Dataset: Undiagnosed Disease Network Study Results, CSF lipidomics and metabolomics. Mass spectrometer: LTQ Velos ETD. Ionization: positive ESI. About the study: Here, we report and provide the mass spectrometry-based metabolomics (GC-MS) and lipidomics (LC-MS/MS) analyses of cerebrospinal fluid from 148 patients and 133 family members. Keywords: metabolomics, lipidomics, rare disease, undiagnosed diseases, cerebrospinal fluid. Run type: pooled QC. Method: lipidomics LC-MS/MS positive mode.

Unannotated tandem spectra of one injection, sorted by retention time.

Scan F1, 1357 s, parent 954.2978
ABUNDANT [over 33%]: 237.0791 | LESS ABUNDANT [8 to 33%]: 238.0797 239.0755 | LOW ABUNDANCE [up to 8%]: 311.0973 163.0606 207.0682 223.0633

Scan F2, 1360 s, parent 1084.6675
ABUNDANT [over 33%]: 1067.6320 | LESS ABUNDANT [8 to 33%]: 1011.7162 | LOW ABUNDANCE [up to 8%]: 1068.2435 999.4694 1011.1041 1026.8781 1046.6913 800.6446 1024.7234 547.3751

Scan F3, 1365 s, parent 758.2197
ABUNDANT [over 33%]: 281.0510 341.0175 415.0365 221.0842 299.0615 149.0448 355.0699 | LESS ABUNDANT [8 to 33%]: 359.0284 147.0656 225.0429 429.0882 326.9657 207.0323 344.9768 239.0949 | LOW ABUNDANCE [up to 8%]: 266.9989 285.0095 475.0036

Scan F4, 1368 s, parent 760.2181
ABUNDANT [over 33%]: 184.0731 281.0508 149.0447 341.0170 221.0841 | LESS ABUNDANT [8 to 33%]: 343.0151 299.0615 282.0513 283.0481 147.0656 355.0695 342.0180 415.0363 417.0338 416.0368 359.0277 301.0587 357.0674

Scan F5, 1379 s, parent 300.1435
ABUNDANT [over 33%]: 283.3348 282.1766 | LESS ABUNDANT [8 to 33%]: 242.9706 123.0920 268.2003 258.1642 187.1501 241.1423 226.1171 | LOW ABUNDANCE [up to 8%]: 215.1829 253.0870 199.0126 126.1322 244.1363 106.0806 171.2107 216.2539 240.2006

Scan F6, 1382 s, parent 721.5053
ABUNDANT [over 33%]: 703.5146 685.5128 661.5588 636.4225 704.6735 663.4282 | LESS ABUNDANT [8 to 33%]: 387.1666 439.4734 331.2116 686.5603 595.4131 483.5742 421.4775 469.6987 575.6435 602.7064 622.1579 437.3787

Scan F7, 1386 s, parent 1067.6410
ABUNDANT [over 33%]: 955.5176 899.4554 843.3936 | LESS ABUNDANT [8 to 33%]: 1011.5778 787.3292 | LOW ABUNDANCE [up to 8%]: 1067.6263 506.1819 619.7501 400.0591 831.2177 737.3491 931.0760 389.3905 656.9335 705.1813 308.0007 257.8352 932.1768

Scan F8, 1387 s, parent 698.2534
ABUNDANT [over 33%]: 221.0842 225.0427 281.0509 149.0447 | LESS ABUNDANT [8 to 33%]: 207.0323 295.1028 147.0655 239.0948 299.0615 369.1216 | LOW ABUNDANCE [up to 8%]: 355.0699 209.0114 167.0553 341.0176

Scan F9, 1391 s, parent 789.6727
ABUNDANT [over 33%]: 184.0076 | LESS ABUNDANT [8 to 33%]: 771.6345 185.0285 733.2558 186.0272 | LOW ABUNDANCE [up to 8%]: 732.1743

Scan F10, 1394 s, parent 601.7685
ABUNDANT [over 33%]: 282.2791 | LESS ABUNDANT [8 to 33%]: 301.2959 | LOW ABUNDANCE [up to 8%]: 283.2820

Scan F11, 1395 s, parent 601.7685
ABUNDANT [over 33%]: 282.2681 | LESS ABUNDANT [8 to 33%]: 301.2715 | LOW ABUNDANCE [up to 8%]: 283.2246 344.7368

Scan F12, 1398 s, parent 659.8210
ABUNDANT [over 33%]: 336.2115 | LESS ABUNDANT [8 to 33%]: 547.2612 | LOW ABUNDANCE [up to 8%]: 337.2066 548.3522

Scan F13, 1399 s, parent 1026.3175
ABUNDANT [over 33%]: 978.2386 | LESS ABUNDANT [8 to 33%]: 977.2480 237.0439 | LOW ABUNDANCE [up to 8%]: 756.1796 773.5475 238.0470 755.0779 745.5236

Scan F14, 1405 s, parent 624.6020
ABUNDANT [over 33%]: 606.4086 607.4106 568.3176 | LESS ABUNDANT [8 to 33%]: 283.0147 314.3004 313.2292 592.6647 588.5278 383.3135 582.4642 212.0165 566.5251 365.1656 565.4034 326.1879 538.8814 547.3825 182.9987

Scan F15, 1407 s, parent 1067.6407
ABUNDANT [over 33%]: 955.5176 | LESS ABUNDANT [8 to 33%]: 899.4561 1011.5796 | LOW ABUNDANCE [up to 8%]: 843.3933

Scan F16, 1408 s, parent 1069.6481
ABUNDANT [over 33%]: 957.5245 | LESS ABUNDANT [8 to 33%]: 956.5214 901.4621 1013.5861 900.4592 | LOW ABUNDANCE [up to 8%]: 845.3996

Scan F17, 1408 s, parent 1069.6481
ABUNDANT [over 33%]: 1013.6724 | LESS ABUNDANT [8 to 33%]: 1012.9523 957.5971 | LOW ABUNDANCE [up to 8%]: 956.6349

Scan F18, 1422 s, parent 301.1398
ABUNDANT [over 33%]: 240.1971 | LESS ABUNDANT [8 to 33%]: 283.0225 | LOW ABUNDANCE [up to 8%]: 241.0856 283.8194 206.1942 259.2061 195.1936 227.1481 245.1719 244.2363 242.9221

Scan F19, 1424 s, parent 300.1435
ABUNDANT [over 33%]: 283.1776 282.1632 245.0737 | LESS ABUNDANT [8 to 33%]: 240.1987 237.0567 180.0554 241.0298 281.2713 242.1357 271.8443 257.8602 82.9464 167.9154 200.2162 | LOW ABUNDANCE [up to 8%]: 181.9510 137.1835 256.1307 265.3015

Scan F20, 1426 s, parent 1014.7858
ABUNDANT [over 33%]: 282.2604 760.6433 | LESS ABUNDANT [8 to 33%]: 732.5715 310.3075 733.5804 759.6138 761.6328 731.5630 374.2021 | LOW ABUNDANCE [up to 8%]: 635.5179 402.2240 375.2448 403.2896 996.8969 954.8711

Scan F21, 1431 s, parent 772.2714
ABUNDANT [over 33%]: 221.0842 281.0509 225.0428 149.0447 | LESS ABUNDANT [8 to 33%]: 207.0323 295.1028 239.0948 147.0655 299.0615 355.0699 369.1218 | LOW ABUNDANCE [up to 8%]: 209.0114 167.0553

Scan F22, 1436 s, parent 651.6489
ABUNDANT [over 33%]: 341.2359 593.5818 633.6170 | LESS ABUNDANT [8 to 33%]: 367.2934 169.1120 213.1267 267.3073 171.1942 199.2185 159.1089 173.2172 145.1323 209.0971 201.1648 181.0519 197.1676 211.1550 185.1476

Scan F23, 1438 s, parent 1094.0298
ABUNDANT [over 33%]: 1035.7468 | LESS ABUNDANT [8 to 33%]: 698.5417 641.7214 870.8827 474.7381 981.6680 179.1842 489.9572 265.7616 439.4852 252.9328 148.0334 707.7812

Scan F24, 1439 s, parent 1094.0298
ABUNDANT [over 33%]: 1035.7838 | LESS ABUNDANT [8 to 33%]: 749.5213 651.5021 1074.8691 1036.8120 1075.8844 748.6438 | LOW ABUNDANCE [up to 8%]: 1047.9230 812.7032 1057.1947 465.5018 1076.8024 956.7473 747.4267 825.4007 1050.5652 1033.7043 652.7018

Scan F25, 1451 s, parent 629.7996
ABUNDANT [over 33%]: 310.3101 | LESS ABUNDANT [8 to 33%]: 329.3271 | LOW ABUNDANCE [up to 8%]: 311.3155

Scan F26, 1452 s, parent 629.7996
ABUNDANT [over 33%]: 310.3398 | LESS ABUNDANT [8 to 33%]: 329.3253 311.1927 | LOW ABUNDANCE [up to 8%]: 377.1996

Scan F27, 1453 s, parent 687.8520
ABUNDANT [over 33%]: 331.1303 401.2083 | LESS ABUNDANT [8 to 33%]: 245.0934 227.0471 387.1925 231.0781 175.0151 189.0305 241.0614 669.4354 | LOW ABUNDANCE [up to 8%]: 670.4327 275.0676 531.6367 101.0614 259.9832 345.1488 620.2232 474.3285

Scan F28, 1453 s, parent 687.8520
ABUNDANT [over 33%]: 401.2055 331.0747 387.1665 631.2155 | LESS ABUNDANT [8 to 33%]: 669.5721 402.2680 632.3288 670.5860 388.2136 | LOW ABUNDANCE [up to 8%]: 629.6324 332.0902 651.9089 603.1090 671.5757 245.0570 357.1505

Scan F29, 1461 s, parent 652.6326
ABUNDANT [over 33%]: 634.7029 635.5209 594.4709 | LESS ABUNDANT [8 to 33%]: 596.3989 337.3950 338.3847 386.2982 385.3588 592.5972 595.7055 311.2851 444.4154 412.4033 614.7643 221.0861 455.3812 617.5664 616.5074

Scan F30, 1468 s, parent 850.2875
ABUNDANT [over 33%]: 371.0839 221.0698 833.1820 297.0565 295.0468 223.0924 369.0764 296.0944 370.1508 222.0433 372.0941 373.1352 298.0625 | LESS ABUNDANT [8 to 33%]: 283.0723 207.0335 299.0659 209.0970 225.0061

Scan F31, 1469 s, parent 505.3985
ABUNDANT [over 33%]: 487.3747 496.9323 488.3677 253.0308 447.3328 | LESS ABUNDANT [8 to 33%]: 469.3282 463.0899 449.4841 221.2274 269.0872 446.4756 283.2434 351.2766 475.3934 367.2055 444.5397 445.2590 417.0525

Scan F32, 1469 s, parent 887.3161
ABUNDANT [over 33%]: 868.6136 869.6149 | LESS ABUNDANT [8 to 33%]: 796.5796 | LOW ABUNDANCE [up to 8%]: 184.0731 852.5739 797.5740 280.1531 316.9360 213.9836 338.9006 853.5859 225.8595 98.8766 536.2578 345.9702

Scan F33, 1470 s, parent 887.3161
ABUNDANT [over 33%]: 869.6461 868.6812 | LESS ABUNDANT [8 to 33%]: 828.8802 850.9785 | LOW ABUNDANCE [up to 8%]: 797.6279 827.6967 796.5620 851.6352 870.7507 827.0421 771.3864 853.6855 506.3453

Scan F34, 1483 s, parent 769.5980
ABUNDANT [over 33%]: 711.4695 751.6201 752.5139 709.5616 733.6221 | LESS ABUNDANT [8 to 33%]: 710.5887 467.4672 760.9850 496.4832 750.8772 468.3721 713.5391 580.5647 495.3740 725.9178 731.2742 683.8108 708.6558

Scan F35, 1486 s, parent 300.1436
ABUNDANT [over 33%]: 245.1535 283.1007 241.1911 214.8750 240.1946 | LESS ABUNDANT [8 to 33%]: 225.1729 177.0880 88.0902 167.8784 178.1593 243.1936 186.1682

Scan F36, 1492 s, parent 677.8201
ABUNDANT [over 33%]: 280.2650 265.2703 357.1436 264.2656 343.1283 110.0312 409.1820 423.8940 295.8303 385.7365 590.1443 429.2170

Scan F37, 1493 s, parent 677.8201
ABUNDANT [over 33%]: 642.8455 659.6184 661.4824 660.8083 341.3719 | LESS ABUNDANT [8 to 33%]: 619.4030 647.6218 617.4569 621.3693 | LOW ABUNDANCE [up to 8%]: 641.6334 668.9725 592.8504 309.1244 438.4860 620.1976 618.3049 573.4981 342.3750

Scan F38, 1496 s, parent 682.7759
ABUNDANT [over 33%]: 664.6681 412.3943 426.4303 383.2779 398.4009 | LESS ABUNDANT [8 to 33%]: 440.4411 311.3867 297.3598 673.9196 665.5630 363.3592

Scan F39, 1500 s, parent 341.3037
ABUNDANT [over 33%]: 285.3089 267.2729 97.1228 95.1043 | LESS ABUNDANT [8 to 33%]: 109.0790 123.0797 81.1085 111.1076 137.0899 83.0902 85.1029 151.1579 | LOW ABUNDANCE [up to 8%]: 125.0760 265.2374 103.1266 323.3894 179.1084

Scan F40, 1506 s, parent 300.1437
ABUNDANT [over 33%]: 90.0382 282.2884 283.2758 245.1748 | LESS ABUNDANT [8 to 33%]: 168.1500 225.2496 243.1769 242.0715 240.9106 214.9721 | LOW ABUNDANCE [up to 8%]: 217.2155

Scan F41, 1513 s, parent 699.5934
ABUNDANT [over 33%]: 429.2831 681.5778 357.2684 | LESS ABUNDANT [8 to 33%]: 375.2749 | LOW ABUNDANCE [up to 8%]: 269.3268 385.3266 447.3063

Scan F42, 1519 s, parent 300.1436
ABUNDANT [over 33%]: 240.1761 283.3138 245.2886 | LESS ABUNDANT [8 to 33%]: 283.9480 198.0858 208.2418 282.2762 108.9697 268.2253 203.2021 179.0373 265.0977 256.0998 241.8032 244.0724 127.1486 | LOW ABUNDANCE [up to 8%]: 226.0184 271.0619

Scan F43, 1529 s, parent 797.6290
ABUNDANT [over 33%]: 746.5107 184.0732 738.6144 | LESS ABUNDANT [8 to 33%]: 614.6247 748.4861 156.1376 375.1699

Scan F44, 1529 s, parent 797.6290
ABUNDANT [over 33%]: 764.4933 780.4856 | LESS ABUNDANT [8 to 33%]: 738.6108 748.5192 779.6671 763.8824 739.6661 | LOW ABUNDANCE [up to 8%]: 761.2716 737.6074

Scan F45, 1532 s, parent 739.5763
ABUNDANT [over 33%]: 375.1716 | LESS ABUNDANT [8 to 33%]: 431.2339 319.1090

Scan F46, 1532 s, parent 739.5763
ABUNDANT [over 33%]: 487.2790 431.1975 | LESS ABUNDANT [8 to 33%]: 375.1544 683.4948 | LOW ABUNDANCE [up to 8%]: 486.6649 704.5750 722.5912 487.9825

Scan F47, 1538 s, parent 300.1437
ABUNDANT [over 33%]: 283.2155 240.1546 244.0617 | LESS ABUNDANT [8 to 33%]: 257.9880 214.9395 169.1710 245.0621 259.0219 242.8657 212.2563 255.0205 | LOW ABUNDANCE [up to 8%]: 185.1646 141.1739 239.1771

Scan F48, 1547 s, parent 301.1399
ABUNDANT [over 33%]: 245.1334 283.2050 255.2026 | LESS ABUNDANT [8 to 33%]: 170.9498 189.1089 241.1766 273.2087 107.0825 265.1618 203.2375 284.2427 221.1436

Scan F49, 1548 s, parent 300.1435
ABUNDANT [over 33%]: 283.3248 240.1060 | LESS ABUNDANT [8 to 33%]: 255.2888 245.1055 272.1891 257.1360 152.1494 263.1879 282.2964 144.1162 185.1829 | LOW ABUNDANCE [up to 8%]: 241.0887

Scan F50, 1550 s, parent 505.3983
ABUNDANT [over 33%]: 497.0335 487.5046 488.2963 253.0090 | LESS ABUNDANT [8 to 33%]: 445.3268 446.5351 447.2356 269.0204 283.0868 469.4694 420.3153 369.2246 206.2200 406.3441 257.1763 289.1854 | LOW ABUNDANCE [up to 8%]: 431.2102 223.0407

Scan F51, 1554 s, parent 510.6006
ABUNDANT [over 33%]: 192.0955 210.1284 163.1166 191.0894 193.1015 | LESS ABUNDANT [8 to 33%]: 164.1228 162.1104 | LOW ABUNDANCE [up to 8%]: 133.0839 134.0902 211.1331 209.1222 150.0851 248.1647 192.1164 191.1111

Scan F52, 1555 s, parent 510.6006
ABUNDANT [over 33%]: 210.0967 492.5824 464.5669 192.0969 | LESS ABUNDANT [8 to 33%]: 191.1024 193.0700 163.1237 | LOW ABUNDANCE [up to 8%]: 211.0736 209.1004 164.0743 150.1402 162.1244 493.5155

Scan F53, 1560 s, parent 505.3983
ABUNDANT [over 33%]: 487.3812 488.2844 252.9913 497.0179 449.2905 445.3784 | LESS ABUNDANT [8 to 33%]: 268.9868 460.4988 447.2064 253.8689 393.2157 446.2348 469.4676 459.8161 206.0537 376.2128 428.1655 470.2331

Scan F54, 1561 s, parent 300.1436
ABUNDANT [over 33%]: 283.1757 168.2120 282.1730 270.2493 245.1271 240.1589 | LESS ABUNDANT [8 to 33%]: 266.1590 241.1404 258.1197 195.1401 109.1215 171.0710 283.8645 178.0429 106.0534 136.0495

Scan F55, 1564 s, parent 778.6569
ABUNDANT [over 33%]: 743.6019 761.5575 | LESS ABUNDANT [8 to 33%]: 760.7766 742.9398 | LOW ABUNDANCE [up to 8%]: 731.5451 762.2794 507.4644 547.3763 718.5729

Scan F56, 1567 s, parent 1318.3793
ABUNDANT [over 33%]: 1299.8588 1282.0160 | LESS ABUNDANT [8 to 33%]: 1259.1793 1282.8143 1301.0566 1280.0519 1143.7773 1272.2859 779.8434 1200.7214 1281.0983 1090.3992 1017.6843 986.1613 866.2886 1032.0864 1215.7926 1274.1315

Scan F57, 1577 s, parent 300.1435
ABUNDANT [over 33%]: 283.2570 | LESS ABUNDANT [8 to 33%]: 244.2005 254.1753 215.9202 282.2416 241.8180 257.2930 83.0752 97.0251 240.9780 | LOW ABUNDANCE [up to 8%]: 198.1718 256.2027 240.1620 243.2832 81.0669 244.9694 245.9751

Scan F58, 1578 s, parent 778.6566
ABUNDANT [over 33%]: 743.5967 761.6624 | LESS ABUNDANT [8 to 33%]: 760.7507 507.5830 535.5573 | LOW ABUNDANCE [up to 8%]: 521.4637 731.6788 744.2578 519.5478

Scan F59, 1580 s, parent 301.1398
ABUNDANT [over 33%]: 301.1451 | LOW ABUNDANCE [up to 8%]: 301.2008 300.9947

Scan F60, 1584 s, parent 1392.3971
ABUNDANT [over 33%]: 1374.9749 1374.2212 1357.0967 | LESS ABUNDANT [8 to 33%]: 1297.0707 1327.2183 1346.3451 1353.7571 1307.0446 1345.1857 962.5482 1241.5917 1313.8257 1068.4060 1315.4951 1121.8606 1350.2391 1043.0623 1351.5463
